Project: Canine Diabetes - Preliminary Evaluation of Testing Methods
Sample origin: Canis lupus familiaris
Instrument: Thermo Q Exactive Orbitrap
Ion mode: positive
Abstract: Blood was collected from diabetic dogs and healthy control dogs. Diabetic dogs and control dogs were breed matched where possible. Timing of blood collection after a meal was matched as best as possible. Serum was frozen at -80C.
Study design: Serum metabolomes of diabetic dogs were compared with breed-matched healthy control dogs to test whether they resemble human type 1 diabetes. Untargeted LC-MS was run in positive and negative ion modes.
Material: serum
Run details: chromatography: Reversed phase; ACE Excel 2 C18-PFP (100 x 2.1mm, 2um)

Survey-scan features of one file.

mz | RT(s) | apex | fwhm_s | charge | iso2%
291.2522 | 813 | 5.6e5 | 3 | 1 | -
319.1581 | 813 | 4.6e5 | 4 | 2 | -
523.2992 | 813 | 4.3e5 | 3 | - | -
316.1600 | 813 | 2.0e5 | 4 | - | -
304.6529 | 813 | 1.9e5 | 3 | - | -
297.1649 | 813 | 4.1e5 | 3 | - | -
276.6518 | 813 | 2.3e5 | 3 | 2 | -
478.3335 | 813 | 1.7e5 | 2 | - | -
308.6726 | 813 | 2.3e5 | 4 | - | -
526.2988 | 813 | 1.7e5 | 3 | - | -
298.6448 | 813 | 3.0e5 | 5 | 2 | -
523.7992 | 813 | 2.1e5 | 3 | - | -
84.0575 | 814 | 1.9e5 | 3 | - | -
89.5066 | 814 | 9.2e5 | 3 | - | -
570.3540 | 814 | 6.7e5 | 3 | 1 | 8
288.6409 | 814 | 2.0e5 | 3 | - | -
280.6542 | 815 | 2.5e5 | 4 | 2 | -
310.1538 | 815 | 1.8e5 | 4 | 2 | -
289.6406 | 815 | 4.1e5 | 3 | - | -
199.1688 | 815 | 6.0e5 | 3 | 1 | -
530.3227 | 815 | 2.2e5 | 3 | 1 | -
290.6383 | 815 | 1.9e5 | 3 | 2 | -
421.2310 | 815 | 1.3e6 | 2 | 1 | 3
279.2310 | 815 | 2.4e5 | 2 | 1 | -
444.3076 | 816 | 2.3e5 | 2 | 1 | -
89.5066 | 816 | 1.2e6 | 3 | - | -
89.0081 | 817 | 5.6e5 | 2 | - | -
247.2261 | 818 | 3.2e5 | 2 | 1 | -
269.2082 | 818 | 2.1e5 | 2 | - | -
140.0679 | 819 | 2.8e5 | 6 | - | -
92.5032 | 819 | 2.1e5 | 5 | - | -
89.0081 | 819 | 5.5e5 | 3 | - | -
111.0508 | 820 | 2.1e5 | 10 | - | -
804.5498 | 820 | 5.1e5 | 7 | 1 | -
830.5652 | 820 | 2.4e5 | 7 | 1 | -
301.6405 | 820 | 2.2e5 | 3 | 2 | -
170.0960 | 821 | 6.4e5 | 2 | 1 | -
89.0081 | 821 | 5.5e5 | 5 | - | -
94.0450 | 821 | 4.2e5 | 31 | - | -
572.3694 | 821 | 5.9e5 | 3 | 1 | 7
299.2572 | 821 | 8.9e5 | 2 | 1 | -
281.2467 | 822 | 1.4e6 | 2 | 1 | -
92.5031 | 823 | 1.9e5 | 1 | - | -
104.1068 | 823 | 7.4e5 | 5 | - | -
550.3138 | 823 | 6.0e5 | 3 | - | -
530.3238 | 823 | 2.0e5 | 3 | 1 | -
89.5065 | 824 | 9.6e5 | 2 | - | -
312.1506 | 824 | 1.8e5 | 3 | 1 | -
290.6379 | 824 | 1.2e6 | 4 | 2 | -
311.1512 | 824 | 7.6e5 | 4 | 2 | -
288.1420 | 824 | 6.4e5 | 4 | - | -
121.0231 | 824 | 2.5e5 | 4 | 1 | -
291.6374 | 824 | 2.2e5 | 5 | - | -
308.6547 | 824 | 2.1e5 | 4 | - | -
549.3134 | 824 | 1.8e5 | 3 | 2 | -
301.1672 | 824 | 4.6e5 | 4 | - | -
550.8150 | 824 | 3.1e5 | 3 | 2 | -
120.0253 | 825 | 5.3e5 | 5 | - | -
545.3394 | 825 | 6.8e5 | 5 | - | -
541.3273 | 825 | 2.1e5 | 3 | 1 | -
89.5065 | 825 | 1.1e6 | 1 | - | -
89.0081 | 826 | 5.0e5 | 1 | - | -
111.5188 | 826 | 6.6e5 | 66 | - | -
89.0080 | 826 | 5.8e5 | 1 | - | -
89.5065 | 826 | 1.2e6 | 1 | - | -
482.3596 | 827 | 6.4e5 | 4 | 1 | -
279.1008 | 827 | 4.2e5 | 2 | 1 | -
91.0084 | 827 | 2.8e5 | 17 | - | -
92.5031 | 827 | 2.1e5 | 3 | - | -
89.0081 | 828 | 5.0e5 | 1 | - | -
89.5066 | 828 | 1.1e6 | 2 | - | -
594.3516 | 829 | 1.8e5 | 3 | 1 | -
411.2622 | 829 | 1.7e5 | 27 | - | -
314.6479 | 829 | 3.9e5 | 3 | 2 | -
140.0679 | 829 | 2.3e5 | 26 | - | -
303.2310 | 829 | 1.8e5 | 2 | - | -
305.6617 | 829 | 1.8e5 | 3 | 2 | -
89.5066 | 829 | 1.2e6 | 1 | - | -
204.1378 | 830 | 6.2e5 | 2 | 1 | -
108.0227 | 830 | 1.7e5 | 25 | - | -
81.5204 | 830 | 1.4e6 | 5 | - | -
480.3432 | 830 | 2.3e5 | 3 | 1 | -
91.0083 | 830 | 2.9e5 | 2 | - | -
89.0081 | 831 | 5.7e5 | 4 | - | -
92.5031 | 831 | 2.3e5 | 8 | - | -
111.0506 | 832 | 2.2e5 | 11 | - | -
464.3128 | 832 | 1.8e5 | 4 | 1 | -
89.5065 | 833 | 1.1e6 | 2 | - | -
89.0080 | 833 | 5.4e5 | 1 | - | -
389.1105 | 833 | 2.7e5 | 3 | 1 | 22
411.0925 | 834 | 1.8e5 | 2 | 1 | 26
209.1530 | 834 | 5.4e5 | 3 | 1 | -
89.5065 | 834 | 1.1e6 | 1 | - | -
89.0080 | 834 | 5.3e5 | 3 | - | -
804.5495 | 835 | 5.6e5 | 49 | - | -
89.5065 | 835 | 1.2e6 | 4 | - | -
81.5204 | 835 | 1.1e6 | 2 | - | -
91.0083 | 835 | 2.7e5 | 5 | - | -
508.3749 | 837 | 8.3e5 | 4 | 1 | -
468.3072 | 837 | 3.3e5 | 3 | 1 | -
181.9878 | 838 | 3.3e5 | 51 | - | -
81.5204 | 838 | 1.0e6 | 2 | - | -
91.0083 | 838 | 2.8e5 | 2 | - | -
92.5031 | 839 | 2.5e5 | 4 | - | -
548.3696 | 840 | 6.9e5 | 3 | 1 | -
89.5065 | 840 | 1.2e6 | 1 | - | -
89.0081 | 840 | 6.0e5 | 4 | - | -
91.0083 | 840 | 2.8e5 | 1 | - | -
92.5031 | 840 | 2.5e5 | 7 | - | -
89.5066 | 841 | 1.1e6 | 1 | - | -
110.9879 | 841 | 2.2e5 | 15 | - | -
81.5204 | 842 | 1.1e6 | 7 | - | -
89.5066 | 843 | 1.2e6 | 1 | - | -
156.9903 | 843 | 3.5e5 | 89 | 1 | 40
89.0081 | 844 | 6.1e5 | 4 | - | -
295.1671 | 844 | 1.7e5 | 4 | - | -
89.5065 | 844 | 1.1e6 | 1 | - | -
532.3359 | 845 | 3.9e5 | 3 | 1 | -
304.1534 | 845 | 3.4e5 | 4 | 2 | -
324.6667 | 845 | 3.1e5 | 4 | 2 | -
303.1532 | 845 | 2.1e5 | 4 | 2 | -
89.5065 | 846 | 1.2e6 | 2 | - | -
81.5204 | 846 | 1.0e6 | 5 | - | -
89.0080 | 846 | 5.7e5 | 4 | - | -
249.1841 | 847 | 4.9e5 | 2 | 1 | -
366.3205 | 847 | 3.8e5 | 2 | 1 | -
371.2757 | 847 | 1.9e5 | 2 | 1 | -
92.5031 | 848 | 2.4e5 | 2 | - | -
363.2187 | 849 | 3.2e5 | 2 | 1 | -
89.0080 | 849 | 5.1e5 | 2 | - | -
89.5066 | 850 | 1.0e6 | 3 | - | -
81.5203 | 850 | 8.0e5 | 2 | - | -
161.0956 | 851 | 1.8e5 | 2 | - | -
277.1790 | 851 | 1.1e6 | 2 | 1 | -
322.2941 | 851 | 5.5e5 | 3 | 1 | -
203.1060 | 851 | 3.8e5 | 2 | 1 | -
327.2494 | 851 | 3.2e5 | 2 | 1 | -
305.2674 | 851 | 3.0e5 | 2 | 1 | -
91.0084 | 851 | 3.4e5 | 13 | - | -
372.3096 | 851 | 2.8e5 | 3 | 1 | -
536.3697 | 852 | 4.0e5 | 5 | 1 | -
228.2679 | 852 | 1.9e5 | 4 | - | -
84.0636 | 852 | 5.8e5 | 1 | - | -
213.1841 | 852 | 1.8e5 | 4 | - | -
111.0531 | 853 | 1.9e5 | 1 | - | -
89.5065 | 853 | 1.1e6 | 2 | - | -
81.5203 | 853 | 8.6e5 | 4 | - | -
84.0637 | 853 | 5.3e5 | 1 | - | -
94.0450 | 853 | 3.1e5 | 19 | - | -
703.5732 | 853 | 2.3e5 | 129 | - | -
100.5099 | 854 | 7.6e5 | 63 | - | -
89.0080 | 854 | 5.8e5 | 3 | - | -
89.5065 | 854 | 1.0e6 | 3 | - | -
429.3715 | 854 | 4.1e5 | 43 | - | -
91.0082 | 854 | 3.2e5 | 2 | - | -
283.2622 | 854 | 2.0e5 | 3 | - | -
74.0600 | 855 | 3.4e5 | 52 | - | -
89.0080 | 855 | 5.8e5 | 3 | - | -
418.7473 | 855 | 2.6e5 | 50 | - | -
91.0082 | 856 | 2.5e5 | 1 | - | -
482.3229 | 856 | 5.5e5 | 3 | 1 | 5
81.5203 | 857 | 8.2e5 | 1 | - | -
251.1997 | 857 | 4.0e5 | 3 | 1 | -
218.1533 | 857 | 1.0e6 | 2 | 1 | -
233.1892 | 857 | 1.0e6 | 3 | 1 | -
261.2417 | 857 | 2.0e5 | 3 | 1 | -
89.5065 | 857 | 9.8e5 | 1 | - | -
84.0637 | 857 | 5.9e5 | 4 | - | -
81.5204 | 858 | 7.4e5 | 2 | - | -
219.1737 | 858 | 5.2e5 | 2 | 1 | -
110.9895 | 858 | 2.7e5 | 27 | - | -
134.5295 | 858 | 2.1e5 | 53 | - | -
70.9910 | 858 | 1.9e5 | 14 | - | -
89.5065 | 858 | 9.6e5 | 1 | - | -
92.5031 | 858 | 2.6e5 | 15 | - | -
89.0081 | 859 | 5.3e5 | 2 | - | -
419.7471 | 859 | 5.8e5 | 49 | - | -
89.5065 | 859 | 1.0e6 | 2 | - | -
269.2466 | 859 | 2.5e5 | 2 | 1 | -
110.9891 | 859 | 2.5e5 | 11 | - | -
84.0637 | 860 | 6.0e5 | 5 | - | -
283.2623 | 860 | 4.5e5 | 3 | 1 | -
805.5530 | 860 | 2.7e5 | 49 | - | -
91.0083 | 860 | 3.2e5 | 4 | - | -
420.7456 | 861 | 2.7e5 | 47 | - | -
70.9910 | 861 | 1.7e5 | 7 | - | -
458.3463 | 861 | 1.9e5 | 5 | 1 | -
420.2487 | 861 | 2.8e5 | 40 | - | -
111.0507 | 861 | 2.5e5 | 37 | - | -
111.0527 | 861 | 2.1e5 | 2 | - | -
84.0637 | 862 | 5.9e5 | 2 | - | -
91.0082 | 862 | 2.8e5 | 1 | - | -
432.7550 | 862 | 3.2e5 | 31 | - | -
431.7547 | 862 | 1.8e5 | 41 | - | -
301.2153 | 862 | 1.8e5 | 2 | - | -
89.0080 | 863 | 5.5e5 | 2 | - | -
163.1170 | 863 | 3.2e5 | 2 | 2 | -
110.9897 | 863 | 2.5e5 | 10 | - | -
325.2261 | 863 | 2.3e5 | 3 | 1 | -
91.0084 | 863 | 3.0e5 | 13 | - | -
81.5203 | 864 | 6.4e5 | 1 | - | -
92.5031 | 864 | 2.5e5 | 4 | - | -
89.5066 | 864 | 8.9e5 | 3 | - | -
84.0636 | 865 | 6.3e5 | 1 | - | -
81.5204 | 865 | 6.0e5 | 2 | - | -
414.3201 | 865 | 2.5e5 | 4 | 1 | -
311.6633 | 865 | 3.6e5 | 4 | - | -
84.0637 | 866 | 6.6e5 | 4 | - | -
312.1593 | 866 | 4.2e5 | 5 | 2 | -
302.1750 | 866 | 2.6e5 | 3 | 2 | -
332.6722 | 866 | 2.0e5 | 5 | 2 | -
309.6635 | 866 | 1.7e5 | 5 | - | -
311.1612 | 866 | 1.1e6 | 4 | - | -
546.3517 | 866 | 6.2e5 | 4 | 1 | 7
283.2623 | 866 | 4.7e5 | 2 | 1 | -
310.1616 | 866 | 3.2e5 | 4 | - | -
184.0732 | 866 | 1.7e5 | 6 | - | -
331.6744 | 867 | 4.8e5 | 5 | 2 | -
210.1272 | 867 | 4.0e5 | 2 | 1 | -
227.1999 | 867 | 1.9e5 | 6 | - | -
92.5031 | 867 | 2.5e5 | 3 | - | -
109.0224 | 867 | 5.0e5 | 11 | - | -
310.6500 | 868 | 3.6e5 | 3 | - | -
90.5258 | 869 | 6.2e5 | 2 | - | -
84.0637 | 869 | 6.2e5 | 1 | - | -
370.2935 | 869 | 2.4e5 | 3 | 1 | -
84.0637 | 870 | 5.8e5 | 1 | - | -
90.5258 | 870 | 6.8e5 | 6 | - | -
81.5204 | 870 | 6.2e5 | 7 | - | -
92.5031 | 870 | 2.4e5 | 1 | - | -
89.5066 | 871 | 8.7e5 | 3 | - | -
89.0081 | 871 | 5.1e5 | 8 | - | -
398.3252 | 871 | 2.9e5 | 7 | 1 | -
262.1430 | 871 | 3.3e5 | 2 | 1 | -
277.1790 | 871 | 7.2e5 | 2 | 1 | -
365.1343 | 872 | 1.9e5 | 6 | - | -
89.0081 | 873 | 4.8e5 | 6 | - | -
92.5031 | 873 | 2.3e5 | 1 | - | -
70.9910 | 873 | 2.0e5 | 10 | - | -
89.5065 | 874 | 8.3e5 | 1 | - | -
283.2623 | 874 | 3.5e5 | 2 | 1 | -
84.0637 | 874 | 7.2e5 | 2 | - | -
89.5065 | 874 | 7.0e5 | 5 | - | -
343.1530 | 875 | 2.0e5 | 6 | 1 | -
163.0749 | 875 | 4.1e5 | 7 | - | -
111.0507 | 875 | 1.9e5 | 5 | - | -
84.0574 | 876 | 2.0e5 | 1 | - | -
312.6601 | 877 | 3.0e5 | 7 | 2 | -
302.6769 | 877 | 2.2e5 | 5 | 2 | -
554.3265 | 877 | 2.0e5 | 4 | - | -
550.8282 | 877 | 1.8e5 | 4 | - | -
91.0083 | 877 | 1.7e5 | 2 | - | -
321.1646 | 877 | 7.1e5 | 4 | 2 | -
551.3315 | 877 | 2.6e5 | 4 | 2 | -
281.6612 | 877 | 2.4e5 | 6 | 2 | -
330.6750 | 877 | 2.4e5 | 5 | - | -
815.0096 | 877 | 1.8e5 | 3 | 2 | -
524.0346 | 877 | 1.7e5 | 3 | - | -
332.6722 | 877 | 1.2e6 | 6 | 2 | -
84.0636 | 877 | 1.2e6 | 10 | - | -
310.1613 | 877 | 1.1e6 | 7 | 2 | -
309.6625 | 877 | 5.6e5 | 7 | - | -
84.0574 | 877 | 2.3e5 | 5 | - | -
552.3290 | 877 | 1.3e6 | 4 | 2 | -
312.1589 | 877 | 9.1e5 | 7 | - | -
302.1750 | 877 | 6.1e5 | 5 | - | -
814.0112 | 877 | 2.6e5 | 3 | 2 | -
524.0542 | 877 | 2.2e5 | 3 | - | -
121.0230 | 878 | 3.4e5 | 10 | - | -
424.3619 | 879 | 2.3e5 | 2 | 1 | -
104.1068 | 879 | 8.5e5 | 8 | 1 | -
81.5203 | 879 | 3.0e5 | 2 | - | -
90.5257 | 880 | 3.9e5 | 4 | - | -
92.5030 | 880 | 1.7e5 | 1 | - | -
91.0082 | 880 | 2.4e5 | 3 | - | -
89.5065 | 881 | 5.9e5 | 3 | - | -
92.5031 | 881 | 2.0e5 | 1 | - | -
482.4037 | 881 | 4.7e5 | 4 | 1 | 8
89.0080 | 881 | 4.2e5 | 6 | - | -
81.5203 | 881 | 3.3e5 | 2 | - | -
90.5258 | 882 | 4.7e5 | 3 | - | -
81.5203 | 882 | 3.7e5 | 3 | - | -
91.0083 | 882 | 2.7e5 | 4 | - | -
313.1423 | 882 | 3.6e5 | 2 | 1 | -
205.0854 | 882 | 9.7e5 | 2 | 1 | -
275.2573 | 882 | 1.8e5 | 2 | - | -
229.5822 | 883 | 3.8e5 | 2 | 2 | -
209.0689 | 883 | 2.6e5 | 2 | 2 | -
110.9893 | 883 | 2.2e5 | 4 | - | -
550.3851 | 883 | 8.6e5 | 4 | 1 | 8
385.2913 | 883 | 2.0e5 | 3 | 1 | -
228.2315 | 883 | 2.4e5 | 2 | - | -
380.3358 | 884 | 4.9e5 | 2 | 1 | -
466.3281 | 884 | 4.6e5 | 3 | 1 | -
89.0080 | 884 | 4.4e5 | 1 | - | -
92.5031 | 884 | 2.5e5 | 4 | - | -
256.2990 | 885 | 3.2e5 | 9 | 1 | -
91.0083 | 885 | 2.9e5 | 2 | - | -
89.5065 | 885 | 7.4e5 | 2 | - | -
438.3778 | 886 | 8.1e5 | 6 | 1 | -
443.3331 | 886 | 3.2e5 | 6 | 1 | -
89.5065 | 886 | 7.2e5 | 1 | - | -
89.0080 | 886 | 4.5e5 | 6 | - | -
89.5065 | 887 | 6.7e5 | 1 | - | -
420.2486 | 888 | 2.6e5 | 48 | - | -
84.0637 | 888 | 6.7e5 | 5 | - | -
336.3096 | 888 | 6.1e5 | 2 | 1 | -
341.2652 | 888 | 3.0e5 | 2 | 1 | -
319.2831 | 888 | 2.7e5 | 2 | 1 | -
89.5065 | 889 | 7.3e5 | 1 | - | -
445.1189 | 889 | 5.3e5 | 2 | 1 | 27
463.1293 | 889 | 5.2e5 | 2 | 1 | 31
480.1560 | 889 | 4.2e5 | 3 | 1 | 34
485.1114 | 889 | 2.6e5 | 3 | 1 | 31
90.5258 | 889 | 4.5e5 | 4 | - | -
286.3095 | 889 | 3.1e5 | 4 | - | -
91.0083 | 889 | 3.0e5 | 3 | - | -
81.5204 | 889 | 4.7e5 | 7 | - | -
84.0636 | 890 | 6.8e5 | 3 | - | -
830.5652 | 890 | 3.8e5 | 80 | 1 | -
377.3248 | 890 | 3.6e5 | 6 | 1 | -
92.5031 | 890 | 2.9e5 | 12 | - | -
110.9889 | 890 | 2.6e5 | 9 | - | -
418.7473 | 890 | 2.0e5 | 14 | - | -
394.3515 | 891 | 1.1e6 | 6 | 1 | 4
399.3067 | 891 | 4.8e5 | 6 | 1 | -
419.7470 | 891 | 5.3e5 | 47 | - | -
424.3407 | 891 | 4.5e5 | 4 | 1 | 8
89.5065 | 892 | 7.2e5 | 4 | - | -
91.0083 | 892 | 2.9e5 | 2 | - | -
89.0080 | 893 | 4.1e5 | 2 | - | -
91.0083 | 893 | 2.6e5 | 2 | - | -
110.9905 | 894 | 2.4e5 | 3 | - | -
113.0705 | 894 | 1.8e5 | 1 | - | -
89.0080 | 895 | 4.6e5 | 1 | - | -
81.5203 | 895 | 3.7e5 | 3 | - | -
275.2571 | 895 | 1.9e5 | 2 | - | -
110.9877 | 895 | 2.0e5 | 2 | - | -
71.0852 | 895 | 1.9e5 | 1 | - | -
304.2986 | 895 | 9.5e5 | 4 | 1 | -
350.3254 | 895 | 8.4e5 | 7 | 1 | -
355.2805 | 895 | 4.0e5 | 8 | - | -
91.0082 | 896 | 3.8e5 | 2 | - | -
89.5065 | 896 | 7.4e5 | 2 | - | -
74.0600 | 896 | 4.3e5 | 68 | - | -
71.0853 | 896 | 4.0e5 | 1 | - | -
333.2984 | 896 | 3.4e5 | 8 | 1 | -
120.0253 | 896 | 1.0e6 | 8 | - | -
757.5559 | 896 | 3.1e5 | 59 | - | -
574.5749 | 896 | 2.5e5 | 3 | 1 | -
90.5257 | 896 | 4.7e5 | 2 | - | -
823.6024 | 896 | 2.5e5 | 68 | - | -
242.6781 | 896 | 2.3e5 | 2 | - | -
121.0230 | 897 | 4.3e5 | 7 | - | -
71.0853 | 897 | 4.0e5 | 2 | - | -
510.3903 | 897 | 3.2e5 | 7 | - | -
91.5019 | 897 | 1.7e5 | 3 | - | -
89.0080 | 897 | 4.9e5 | 4 | - | -
81.5203 | 897 | 3.3e5 | 1 | - | -
84.0574 | 897 | 2.7e5 | 7 | - | -
89.5065 | 897 | 7.8e5 | 2 | - | -
97.0760 | 897 | 3.4e5 | 284 | - | -
110.0229 | 897 | 3.2e5 | 10 | - | -
91.0083 | 898 | 3.6e5 | 3 | - | -
111.0508 | 898 | 2.6e5 | 20 | - | -
299.2559 | 898 | 2.1e5 | 2 | - | -
70.9910 | 898 | 1.8e5 | 6 | - | -
284.9099 | 898 | 1.8e5 | 91 | - | -
433.2569 | 898 | 1.9e5 | 27 | - | -
81.5204 | 899 | 3.1e5 | 2 | - | -
110.9890 | 899 | 2.3e5 | 5 | - | -
89.5065 | 899 | 7.0e5 | 1 | - | -
89.0080 | 900 | 4.3e5 | 4 | - | -
756.5517 | 900 | 6.4e5 | 66 | - | -
181.9878 | 900 | 2.9e5 | 142 | - | -
81.5203 | 900 | 2.9e5 | 1 | - | -
538.3856 | 901 | 2.2e5 | 5 | 1 | -
70.9909 | 901 | 1.7e5 | 3 | - | -
199.1686 | 902 | 4.4e5 | 3 | - | -
91.0081 | 902 | 3.1e5 | 2 | - | -
111.1164 | 902 | 2.2e5 | 3 | - | -
84.0636 | 903 | 8.3e5 | 2 | 1 | -
81.5203 | 903 | 3.0e5 | 3 | - | -
89.5065 | 903 | 7.2e5 | 7 | - | -
85.0759 | 903 | 2.7e5 | 1 | - | -
110.9902 | 903 | 2.5e5 | 4 | - | -
70.9909 | 904 | 1.8e5 | 9 | - | -
84.0636 | 904 | 7.9e5 | 4 | 1 | -
89.0080 | 904 | 4.4e5 | 3 | - | -
111.0511 | 904 | 2.5e5 | 4 | - | -
91.0083 | 905 | 3.2e5 | 3 | - | -
92.5031 | 905 | 2.9e5 | 15 | - | -
432.7550 | 905 | 3.2e5 | 67 | - | -
85.0759 | 906 | 5.4e5 | 1 | - | -
89.0080 | 906 | 4.3e5 | 3 | - | -
110.0230 | 906 | 2.5e5 | 3 | - | -
113.0704 | 906 | 2.0e5 | 1 | - | -
85.0759 | 907 | 3.4e5 | 1 | - | -
91.0083 | 907 | 3.1e5 | 3 | - | -
349.1997 | 907 | 2.2e5 | 2 | 1 | -
